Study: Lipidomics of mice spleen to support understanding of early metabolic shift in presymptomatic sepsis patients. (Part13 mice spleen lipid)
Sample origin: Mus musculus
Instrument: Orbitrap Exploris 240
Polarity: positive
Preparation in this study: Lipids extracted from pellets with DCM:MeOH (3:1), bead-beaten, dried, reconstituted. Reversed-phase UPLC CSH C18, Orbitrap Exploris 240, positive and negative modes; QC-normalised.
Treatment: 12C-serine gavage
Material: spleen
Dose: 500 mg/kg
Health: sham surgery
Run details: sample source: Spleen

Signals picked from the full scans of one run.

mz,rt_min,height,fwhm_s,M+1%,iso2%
856.149,10.46,1.5e6,9,76,48
926.252,10.46,5.5e5,8,-,-
760.237,10.46,4.6e5,11,-,-
839.173,10.46,4.3e5,9,-,-
850.241,10.46,3.1e5,6,-,-
1163.230,10.46,2.9e5,7,82,-
928.250,10.47,4.6e5,9,-,-
983.314,10.47,4.5e5,8,-,-
841.173,10.47,4.2e5,5,-,-
875.492,10.47,3.9e5,4,-,-
223.064,10.47,3.4e5,16,-,-
848.235,10.47,3.2e5,7,-,-
508.582,10.48,5.0e5,11,-,-
745.262,10.48,2.9e5,5,-,-
1105.171,10.50,5.7e5,10,-,-
415.037,10.50,3.4e5,5,-,-
772.566,10.51,6.1e5,8,-,-
360.028,10.51,4.3e5,10,-,-
1020.219,10.52,2.1e6,11,82,78
745.622,10.52,1.4e6,10,44,-
1025.300,10.52,1.1e6,12,-,-
812.519,10.52,1.0e6,11,-,-
965.252,10.52,8.6e5,8,-,-
842.647,10.52,7.8e5,8,-,-
821.191,10.52,7.4e5,10,61,-
1000.112,10.52,7.3e5,5,-,-
927.251,10.52,5.2e5,12,-,-
629.455,10.52,5.1e5,7,-,-
371.241,10.52,3.9e5,7,-,-
299.062,10.53,1.3e6,10,32,-
1044.328,10.53,1.1e6,10,53,-
966.247,10.53,8.9e5,11,-,-
874.488,10.53,8.0e5,14,-,-
1012.304,10.53,7.6e5,8,90,90
983.265,10.53,5.6e5,9,-,-
668.618,10.53,4.3e5,14,-,-
359.029,10.54,1.4e6,10,-,-
355.070,10.54,1.4e6,10,38,26
806.503,10.54,1.0e6,10,70,-
268.978,10.54,1.0e6,7,-,-
250.075,10.54,3.5e5,10,-,-
249.569,10.54,3.4e5,9,-,-
1019.217,10.55,2.4e6,9,-,-
1000.179,10.55,1.7e6,8,46,-
963.251,10.55,1.4e6,7,-,-
841.643,10.55,1.1e6,10,-,-
285.010,10.55,7.4e5,10,-,-
787.528,10.55,6.6e5,7,96,-
750.597,10.55,5.0e5,5,-,-
792.604,10.55,4.7e5,10,-,-
308.026,10.55,4.7e5,11,-,-
249.826,10.55,4.5e5,11,-,-
249.576,10.55,4.4e5,10,-,-
429.089,10.55,4.4e5,11,-,-
1000.425,10.56,1.7e6,11,53,-
683.491,10.56,1.7e6,10,-,-
203.086,10.56,1.6e6,12,-,-
852.509,10.56,8.9e5,11,50,-
1000.398,10.56,8.1e5,5,-,-
1432.002,10.56,6.5e5,6,-,-
627.535,10.56,5.3e5,7,-,-
813.522,10.56,5.0e5,12,-,-
445.120,10.56,4.7e5,9,-,-
687.442,10.57,2.1e6,12,21,-
1039.314,10.57,1.2e6,16,-,-
663.381,10.57,7.5e5,7,-,-
734.530,10.57,4.5e5,11,-,-
750.516,10.57,4.5e5,6,-,-
1024.217,10.57,2.8e5,10,-,-
694.497,10.58,2.4e6,10,-,-
964.254,10.58,1.1e6,10,-,-
778.588,10.58,1.1e6,10,66,-
848.506,10.58,1.0e6,11,58,-
1325.899,10.58,5.4e5,5,-,-
851.521,10.58,5.4e5,7,-,-
967.249,10.58,4.6e5,7,-,-
1384.972,10.59,2.2e6,8,100,50
227.451,10.59,4.3e5,10,-,-
225.043,10.59,4.1e5,14,-,-
239.149,10.59,2.7e5,16,-,-
1363.856,10.61,1.8e6,7,88,43
1431.002,10.61,7.1e5,8,-,-
1413.005,10.61,5.1e5,9,109,-
711.520,10.62,1.6e6,10,-,-
695.498,10.62,1.1e6,11,24,-
203.081,10.62,8.1e5,13,-,-
748.544,10.62,5.2e5,13,-,-
709.556,10.62,4.2e5,8,-,-
784.530,10.62,2.9e5,5,-,-
721.507,10.63,2.0e6,10,-,-
1403.005,10.63,1.1e6,8,-,-
1427.021,10.63,5.5e5,6,-,-
607.390,10.63,5.0e5,3,-,-
737.615,10.63,4.8e5,5,-,-
747.408,10.63,3.1e5,5,-,-
749.589,10.64,1.7e6,11,-,-
432.281,10.64,3.0e5,5,-,-
445.120,10.64,2.7e5,4,-,-
684.494,10.64,2.5e5,5,-,-
875.492,10.64,2.4e5,4,-,-
926.260,10.65,3.0e5,9,-,-
772.566,10.66,2.7e5,4,-,-
1048.201,10.67,3.7e5,12,63,-
816.550,10.68,4.7e5,7,-,-
222.112,10.68,2.2e5,149,-,-
608.388,10.68,2.1e5,4,-,-
214.918,10.69,2.7e5,151,-,-
350.893,10.69,2.4e5,21,-,-
820.622,10.70,9.8e5,13,59,-
537.535,10.70,2.4e5,11,54,-
610.625,10.71,2.2e5,10,60,-
540.535,10.75,5.0e5,11,-,-
1012.263,10.75,4.4e5,9,98,97
744.590,10.81,4.5e5,15,46,-
282.905,10.82,2.7e5,147,-,-
613.481,10.90,2.6e5,10,-,-
822.637,10.91,2.3e6,16,50,-
775.604,10.91,7.0e5,23,-,-
839.217,10.91,2.2e5,10,-,-
862.252,10.93,5.6e5,9,-,-
863.252,10.93,5.4e5,8,69,41
617.514,10.94,2.4e5,10,40,-
614.484,10.94,2.4e5,19,30,-
774.601,10.95,1.5e6,23,-,-
676.589,10.95,8.1e5,9,47,13
742.573,10.95,7.1e5,15,47,-
608.525,10.95,3.4e5,11,-,-
747.567,10.95,2.7e5,10,-,-
629.454,10.95,2.0e5,11,46,-
662.572,10.96,1.9e6,9,49,11
690.603,10.97,2.1e5,10,54,-
836.617,10.98,6.9e5,13,62,-
1256.002,10.98,2.0e5,7,89,41
371.240,11.00,3.7e5,16,-,-
766.536,11.01,6.1e5,12,55,-
828.507,11.01,2.1e5,10,46,-
794.608,11.03,6.1e5,12,49,-
834.599,11.04,4.1e5,10,-,-
790.507,11.05,2.3e5,10,-,-
236.168,11.05,2.0e5,24,-,-
878.245,11.06,3.3e5,9,83,70
774.541,11.08,7.6e5,11,47,-
825.649,11.08,2.1e5,11,-,-
798.541,11.10,4.1e5,12,49,-
796.524,11.11,2.1e5,12,-,-
670.188,11.12,1.6e6,10,63,48
768.589,11.12,1.4e6,12,44,-
784.562,11.12,3.0e5,11,44,-
274.274,11.12,2.1e5,47,-,-
800.617,11.14,2.8e5,27,56,-
774.252,11.15,3.5e5,11,-,-
1074.234,11.16,3.6e5,26,-,-
746.517,11.17,3.1e5,14,46,-
830.559,11.17,2.7e5,13,43,-
1101.266,11.18,6.9e5,21,-,-
968.205,11.18,6.1e5,10,89,87
1104.263,11.18,2.5e5,22,55,-
775.255,11.18,2.4e5,11,76,-
782.569,11.19,2.5e5,12,50,-
1044.204,11.20,1.9e6,27,94,91
1100.266,11.21,5.9e5,22,-,-
1075.232,11.21,2.4e5,26,-,-
1102.266,11.24,6.2e5,22,64,-
1073.235,11.24,4.0e5,27,-,-
1072.234,11.24,3.5e5,26,-,-
838.632,11.28,1.7e6,23,59,17
824.616,11.28,9.8e5,13,53,16
778.573,11.31,1.6e6,27,48,-
855.150,11.44,4.6e5,10,81,79
817.193,11.44,3.3e5,10,74,81
676.529,11.44,2.6e5,13,50,-
712.289,11.46,9.0e5,9,68,46
862.252,11.47,6.8e5,11,83,74
772.622,11.57,1.7e6,21,50,14
754.575,11.59,1.7e6,12,47,12
987.236,11.60,2.7e5,13,-,-
984.237,11.62,5.8e5,13,89,-
864.648,11.64,3.5e5,20,-,-
986.236,11.65,5.2e5,13,-,-
658.541,11.65,2.5e5,12,46,-
775.254,11.66,2.3e5,19,-,-
774.253,11.67,2.7e5,20,-,-
822.637,11.68,7.6e5,15,48,13
1100.266,11.74,4.7e5,19,96,91
766.612,11.74,2.2e5,16,-,-
702.544,11.75,2.4e6,14,46,-
708.512,11.75,1.1e6,16,52,-
663.454,11.76,2.0e6,12,49,12
722.529,11.76,6.7e5,13,55,38
800.617,11.78,7.1e5,13,47,-
1103.265,11.78,2.8e5,19,-,-
794.569,11.80,1.1e6,11,50,15
1044.204,11.82,1.4e6,17,95,88
780.590,11.82,8.1e5,16,54,12
1072.234,11.86,4.2e5,14,95,102
774.540,11.98,8.0e5,13,50,14
790.508,11.98,2.7e5,13,-,-
796.524,11.99,2.7e5,13,47,-
812.616,12.03,3.0e5,15,43,-
788.269,12.06,4.1e5,9,71,54
